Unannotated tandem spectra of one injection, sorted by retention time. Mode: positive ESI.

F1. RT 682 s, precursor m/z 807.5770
medium (5-20%): 184.0747, 504.0349, 766.9845, 136.8602, 382.0011, 584.0264, 169.1967, 355.2309, 149.1369, 197.1243, 273.1241, 304.9734, 654.0173, 656.1795, 640.3943, 722.5081, 567.0789, 319.1905, 579.5867, 273.2029, 425.9436, 553.1169, 272.2477, 240.1421, 312.9076, 187.0425, 135.0780, 207.0389, 257.9728, 299.1523, 683.3708, 796.1513, 409.6761, 553.9446, 400.8647 | very strong (>50%): 807.5747

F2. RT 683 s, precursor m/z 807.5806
medium (5-20%): 181.0881, 125.1398, 727.1002, 342.3015, 696.4971, 129.1064, 381.0773, 290.1146, 498.2684, 161.1326, 243.0775, 504.0488, 637.8822, 463.6997, 500.8675, 673.7354, 525.3008, 591.8784, 594.2407, 702.9277, 401.9802, 454.7165, 217.0359, 447.0096, 491.2297, 617.6733, 283.9854, 660.2292, 279.2387, 465.6837, 629.1319, 331.9332, 189.0869, 320.2927 | strong (20-50%): 184.0755 | very strong (>50%): 807.5806

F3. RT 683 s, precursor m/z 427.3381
medium (5-20%): 299.1526, 118.0194, 121.1019, 424.4807, 229.1842, 338.8167, 93.0120, 109.1032, 122.1052, 116.9806, 251.0885, 157.0335, 129.9367, 201.0482, 313.2742, 131.0015, 260.0813, 263.1324, 305.8038, 265.0188, 296.1895, 306.9482, 169.0283, 183.0434, 337.1686, 197.1329, 148.9405, 191.0161, 344.9425, 359.1562, 420.7988, 243.0403, 250.1601, 381.2439, 398.1634 | very strong (>50%): 427.3378

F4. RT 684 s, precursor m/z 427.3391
medium (5-20%): 169.1219, 113.0013, 258.8581, 324.3089, 138.1329, 408.7515, 147.1170, 169.0236, 206.0478, 313.1891, 240.1237, 229.0547, 162.0675, 98.9647, 166.9882, 128.9988, 334.9460, 339.3181, 115.9778, 179.0343, 180.1771, 314.9187, 153.0217, 225.1158, 173.0087, 203.0231, 135.9224, 183.9427, 187.0016, 362.9700, 145.9884, 349.7482, 422.1944, 151.1415, 210.9038 | very strong (>50%): 427.3406

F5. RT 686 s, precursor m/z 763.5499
weak (<5%): 157.1057, 457.9645, 591.3124, 247.1134, 458.1645, 537.1478, 633.0114, 365.1895, 133.1006, 156.9662, 566.7524, 233.0975, 664.9258, 169.1967, 736.7904, 282.1826, 480.0551, 495.0432, 541.2834, 107.0511, 136.0707, 329.2513, 347.9140 | medium (5-20%): 265.1934, 701.9999, 617.2522, 89.0615, 542.9033, 467.1816, 571.3519, 184.0712, 284.8199, 661.2047, 605.9998, 655.1871 | very strong (>50%): 763.5520

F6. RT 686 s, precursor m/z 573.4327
weak (<5%): 312.9112, 335.1785, 477.2244, 184.0774, 254.1118, 431.6733, 278.1104, 289.2821, 335.9030, 344.8657, 246.8385, 293.2206, 534.5664, 207.0533 | medium (5-20%): 294.2050, 356.1074, 262.9613, 457.1354, 338.0961, 537.9082, 377.7628, 404.0909, 488.0449, 177.1109, 233.9146, 263.0741, 118.0819, 486.6627, 233.0672, 270.8981, 324.9095, 476.1781, 520.7047, 301.1363, 530.9603 | very strong (>50%): 573.4329

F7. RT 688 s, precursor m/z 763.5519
weak (<5%): 446.7073, 477.1204, 375.2562, 560.8722, 257.2650, 503.0053, 287.2474, 152.0570, 346.9808, 358.2039, 621.9187, 657.6019, 385.2603, 582.0019, 679.3661, 199.8916, 281.0188, 490.1820, 574.0402, 678.4443, 580.0135, 680.2316, 401.0723, 432.2564, 545.2825, 760.5474, 499.1432, 615.2841, 125.0264, 221.9658, 303.2752, 365.1634, 373.2758, 507.6793 | medium (5-20%): 184.0716 | very strong (>50%): 763.5504

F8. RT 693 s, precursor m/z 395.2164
strong (20-50%): 189.0040, 331.1735, 177.0027, 153.0195, 187.0251, 145.0128, 315.1548, 176.9839, 130.9984, 142.9967, 349.1886, 156.9751, 195.0644, 152.9924, 333.1718, 132.9928, 112.9879, 201.0186, 198.9976, 116.9777, 160.9893, 169.0503, 140.9924, 155.0363, 191.0000, 139.9996, 181.0494 | very strong (>50%): 158.9927, 170.9936, 173.0080, 174.9890, 184.9838, 185.0088, 313.1616, 199.0220, 186.9787

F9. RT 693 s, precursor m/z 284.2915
medium (5-20%): 107.0836, 129.0687, 229.1873, 133.0439, 133.0993, 213.1676, 202.8662, 177.1252, 149.0430, 159.1259, 185.1286, 225.1633, 210.8849, 217.8633, 119.0831, 214.2136, 242.2477, 192.8702, 205.8741, 215.8871, 123.1144, 182.9147, 203.8812, 91.0581, 161.1307, 243.2139, 116.1065, 151.1119, 144.0573, 222.8567, 102.0874 | strong (20-50%): 157.0998, 145.1008, 153.1209, 269.2224 | very strong (>50%): 284.2901

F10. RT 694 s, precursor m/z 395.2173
strong (20-50%): 153.0194, 331.1721, 187.0014, 349.1833, 186.9828, 116.9742, 115.9637, 159.0268, 198.9995, 130.9991, 333.1770, 157.0125, 255.0853, 209.0833, 139.0035, 142.9987, 126.9660, 126.9830, 155.0307, 100.9550, 195.0648, 154.9935, 165.0071 | very strong (>50%): 174.9903, 173.0091, 158.9926, 189.0043, 184.9850, 313.1647, 199.0267, 185.0104, 156.9788, 170.9937, 167.0330, 187.0272, 176.9868

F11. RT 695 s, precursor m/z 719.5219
weak (<5%): 361.0927, 321.2376, 331.9818, 272.9682, 135.1023, 169.2009, 382.7216, 169.0237, 716.4562, 450.3498, 550.0840, 374.1724, 136.0630, 211.0190, 200.8694, 411.7928, 431.1301, 464.2320, 117.9949, 177.1154, 214.2247, 224.1016, 258.2493, 283.2839, 312.0485, 414.0992, 441.1443, 463.2047, 343.1457, 361.1910, 406.1428, 495.2350, 497.1477, 270.1153 | medium (5-20%): 184.0719 | very strong (>50%): 719.5250

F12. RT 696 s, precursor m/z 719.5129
weak (<5%): 248.9905, 349.8459, 313.1764, 184.0693, 637.7650, 158.9620, 146.1130, 155.0146, 438.2695, 488.0230, 717.4072, 208.9588, 578.5863, 213.0444, 324.1581, 347.1445, 437.1431, 166.0899, 221.7572, 523.0339, 301.0029, 302.2733, 485.2036, 176.0699, 202.1649, 384.1886, 397.1651, 583.3102, 357.1971, 479.5806, 259.2021, 331.1815, 653.6550, 367.7095, 391.8113 | very strong (>50%): 719.5143

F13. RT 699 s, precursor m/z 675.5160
weak (<5%): 424.0859, 173.0128, 310.1669, 548.3962, 537.0187, 318.9789, 279.0663, 289.2523, 341.3156, 361.1191, 265.1483, 309.1750, 567.0840, 279.2756, 319.2200, 633.2780, 184.0228, 340.8148, 383.6674, 400.9785, 459.0190, 495.0116, 425.9464, 479.0009, 170.0087, 187.0117, 306.9979, 350.9699, 378.1086, 544.6229, 235.1626, 306.8307, 315.1207, 361.1720 | medium (5-20%): 321.2516 | very strong (>50%): 675.5135

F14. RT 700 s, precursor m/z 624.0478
weak (<5%): 393.9806, 455.9972, 476.0062, 624.0498, 413.9854, 351.9684, 331.9596, 457.9926, 541.0173, 269.9438, 415.9845, 289.9523, 395.9736, 353.9648, 329.9668, 559.0318, 125.9945 | medium (5-20%): 540.0185, 478.0006, 558.0264 | very strong (>50%): 622.0439

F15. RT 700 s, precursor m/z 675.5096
weak (<5%): 162.9163, 381.3149, 402.2692, 673.5520, 296.2281, 505.8788, 250.1765, 233.8453, 508.1838, 527.0687, 294.2367, 316.2371, 350.2369, 364.9031, 279.0337, 315.1705, 415.2171, 555.1049, 652.1329, 257.2501, 299.7555, 219.0350, 285.2774, 321.2396, 666.0591, 171.0401, 411.7935, 471.2881, 487.9999, 538.9682, 593.3729, 195.0121, 561.0733, 185.1471, 488.3249 | very strong (>50%): 675.5093

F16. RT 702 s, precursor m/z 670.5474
medium (5-20%): 667.4023, 213.2220, 448.8839, 141.1614, 131.1000, 72.0899, 117.0885, 299.0887, 540.0063, 181.9514, 327.2204, 226.0753, 622.0927, 234.0466, 230.9944, 491.9152, 191.9797, 127.1518, 142.9479, 217.9841, 323.1929, 137.1425, 310.1543, 511.1719, 405.2046, 257.1800, 335.2713 | strong (20-50%): 135.1062, 403.3394, 177.1141, 623.0387, 175.1347, 258.2481, 670.5485 | very strong (>50%): 622.0332, 257.2529

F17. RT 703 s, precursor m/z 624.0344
weak (<5%): 393.9711, 475.9951, 413.9765, 624.0338, 415.9731, 455.9891, 541.0102, 289.9428, 352.9446, 351.9614, 331.9544, 373.9671, 309.9517, 478.9795, 267.9406 | medium (5-20%): 540.0078, 477.9909, 558.0186 | very strong (>50%): 622.0315

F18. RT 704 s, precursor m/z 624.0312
weak (<5%): 455.9845, 624.0312, 475.9903, 415.9723, 413.9740, 541.0092, 393.9709, 457.9822, 329.9558, 289.9425, 351.9581, 331.9523, 309.9479, 245.9333, 391.9716, 291.9370, 353.9536, 333.9483, 559.0171, 395.9640, 292.9250, 269.9363, 287.9479 | medium (5-20%): 540.0026, 477.9852, 558.0118 | very strong (>50%): 622.0261

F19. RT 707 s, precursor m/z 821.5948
weak (<5%): 259.2514, 213.0196, 436.2540, 818.9401, 490.0680, 751.2737, 485.3096, 727.6426, 757.3882, 394.1206, 426.6546, 497.2791, 630.0704, 680.4292, 142.9449 | medium (5-20%): 421.2725, 223.0987, 252.1482, 383.1411, 221.1494, 551.3198, 408.1937, 764.0443, 143.1017, 520.2477, 490.8692, 508.0783, 285.1997, 301.1089, 419.0276, 421.9419, 654.2475, 296.9772, 769.6309, 510.2582 | very strong (>50%): 821.5933

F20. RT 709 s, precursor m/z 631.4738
weak (<5%): 313.1999, 301.1440, 299.1371, 321.2307, 354.1812, 427.0283, 147.9647, 253.0820, 319.1877, 351.2395, 73.0294, 194.0641, 213.0283, 483.2318, 287.9016, 286.2446, 512.3167, 202.8535, 220.0540, 269.0957, 189.0024, 290.1183, 314.8487, 109.9833, 295.1098, 337.0522, 352.2363, 354.2425, 189.8505, 311.1702, 341.2493, 547.0156 | medium (5-20%): 331.2133, 266.0880, 327.2232 | very strong (>50%): 631.4741

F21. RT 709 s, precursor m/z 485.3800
weak (<5%): 164.9858, 184.9553, 216.1556, 378.2311, 227.0948, 263.0327, 269.1838, 350.2247, 433.2623, 483.2886, 164.0603, 184.8877, 341.7157, 359.9595, 223.0986, 167.9170, 215.0873, 262.9038, 301.0572, 362.0972, 382.2173, 314.7675, 483.3187 | medium (5-20%): 375.1910, 319.1040, 377.2228, 250.1856, 443.8302, 179.1143, 183.9268, 149.0256, 97.1011, 333.1810, 338.1772, 228.2285 | very strong (>50%): 485.3785

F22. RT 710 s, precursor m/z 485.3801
medium (5-20%): 375.1945, 255.8354, 127.0459, 236.8792, 109.1032, 167.9890, 221.2289, 283.9821, 318.9459, 363.0165, 123.0450, 359.0998, 328.0300, 418.9376, 186.0217, 352.2584, 301.1707, 101.0678, 156.9962, 340.7845, 276.9450, 359.9365, 259.0662, 371.2332, 146.1014, 214.0069, 228.9857, 287.0385, 297.9780, 157.8764, 161.9841, 281.0854, 341.9340, 179.0902, 321.9776 | very strong (>50%): 485.3810

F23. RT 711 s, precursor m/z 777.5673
weak (<5%): 121.0992, 341.8678, 137.9577, 681.1027, 335.2882, 647.3303, 255.0951, 507.2855, 337.2782, 361.2425, 267.9587, 331.2202, 300.9948, 686.2325, 210.1887, 590.8732, 372.1667, 319.1163, 456.1207, 346.0335, 367.0840, 387.2884, 428.9853, 506.1571, 276.1583, 470.1297, 562.9548, 568.1783, 250.1728, 271.0748, 279.0695, 292.2247, 476.9857, 498.2331, 591.8835 | very strong (>50%): 777.5687

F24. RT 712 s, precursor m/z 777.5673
weak (<5%): 337.1868, 301.2727, 448.3848, 199.0240, 652.4886, 702.3111, 175.1301, 379.2867, 463.8880, 524.6703, 643.8501, 282.2963, 305.2687, 724.3157, 276.9978, 341.2835, 775.7020, 130.0704, 371.2158, 412.9417, 523.1617, 708.5461, 135.1010, 342.9858, 347.1953, 343.2151, 557.3655, 125.0285, 358.1661, 390.3409, 170.2015, 135.1171, 207.1592, 277.8885, 339.2822 | very strong (>50%): 777.5674

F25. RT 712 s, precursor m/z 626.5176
medium (5-20%): 213.2231, 477.9804, 478.9979, 415.9767, 622.0167, 393.9680, 624.1006, 540.0052, 257.2463, 413.9807, 301.2769, 276.9383, 433.9687, 457.9826, 394.9706, 456.9906, 125.9994, 542.0112, 189.0131, 374.0709, 558.0362, 248.9104, 289.9673, 349.2668, 351.2493, 363.8425, 333.9425, 183.0620, 542.0703, 543.4271, 563.2705, 455.2252 | strong (20-50%): 541.0093, 169.1956 | very strong (>50%): 623.0325, 624.0363

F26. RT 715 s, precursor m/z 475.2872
medium (5-20%): 475.2808, 291.1212, 386.7435, 437.8526, 181.9967, 221.1525, 404.7365, 354.1895, 436.0867, 153.0668, 180.2205, 207.8155, 354.1371, 365.1819, 296.9975, 321.2218, 364.1749, 141.8946, 304.8106, 155.1024, 175.0993, 97.0647, 172.1058, 177.0881, 133.0098, 175.0204, 313.1901, 115.9691, 139.9855, 239.1242, 237.0937 | strong (20-50%): 307.1060, 252.0483, 308.1072 | very strong (>50%): 363.1702, 251.0419

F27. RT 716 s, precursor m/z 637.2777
medium (5-20%): 394.0667, 469.0989, 338.0130, 147.1103, 295.0949, 395.0776, 163.0061, 527.1777, 283.0924, 583.2222, 449.1424, 584.2384, 390.3808, 580.3705, 236.0599, 362.9872, 161.1264, 223.0868, 508.0894, 72.9178, 470.0944, 411.1021, 186.9999, 170.9894, 189.1616, 240.0758, 363.3168, 202.0168 | strong (20-50%): 582.2211, 526.1662, 239.0359 | very strong (>50%): 581.2192, 393.0725, 337.0121, 637.2806, 525.1595

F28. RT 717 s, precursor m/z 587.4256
weak (<5%): 351.2083, 392.8471, 509.1877, 434.7805, 561.2222, 321.1987, 359.0032, 175.9292, 193.0193, 301.1293, 416.4676, 539.1424, 524.1741, 217.1944, 255.1042, 585.4078, 557.9870, 478.3703, 188.9102, 224.1062, 321.2272, 332.9025, 111.9177 | medium (5-20%): 300.1267, 302.1359, 333.1527, 285.1983, 309.1974, 157.1122, 489.8284, 279.1217, 362.2189, 327.2113, 159.1543, 388.9682 | very strong (>50%): 587.4268

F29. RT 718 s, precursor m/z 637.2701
weak (<5%): 163.0081, 584.2316, 338.0115, 295.0914, 527.1577, 189.1528, 393.1528, 227.0316, 159.0728, 470.0934, 355.0214, 283.0995, 339.0078, 260.9770, 151.0087, 369.0509, 387.2746, 449.1291, 450.1286, 634.4449, 248.1262, 581.3376, 184.0649 | medium (5-20%): 526.1573, 147.1100, 469.0895, 394.0669, 239.0331, 583.2153, 395.0756 | strong (20-50%): 337.0055, 582.2134, 637.2699 | very strong (>50%): 581.2108, 393.0648, 525.1523

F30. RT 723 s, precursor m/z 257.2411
medium (5-20%): 217.8826, 230.8631, 210.8763, 193.8662, 233.8691, 117.9579, 211.8838, 221.8828, 169.0709, 119.9525, 160.0754, 185.1314, 251.9070, 116.9541, 223.8875, 226.8849, 235.9096, 145.9534, 176.8607, 219.8564, 128.0595, 194.8614, 249.9178, 144.9896, 174.8612, 140.9799, 194.9014, 99.9434, 192.8947, 189.8621 | strong (20-50%): 239.1530, 192.8664, 228.8871, 207.8804, 235.8888 | very strong (>50%): 115.9600

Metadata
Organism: Homo sapiens
MS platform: maXis
Method: aqueous extract, maXis
Material: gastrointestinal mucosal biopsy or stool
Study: Human dataset
Accession: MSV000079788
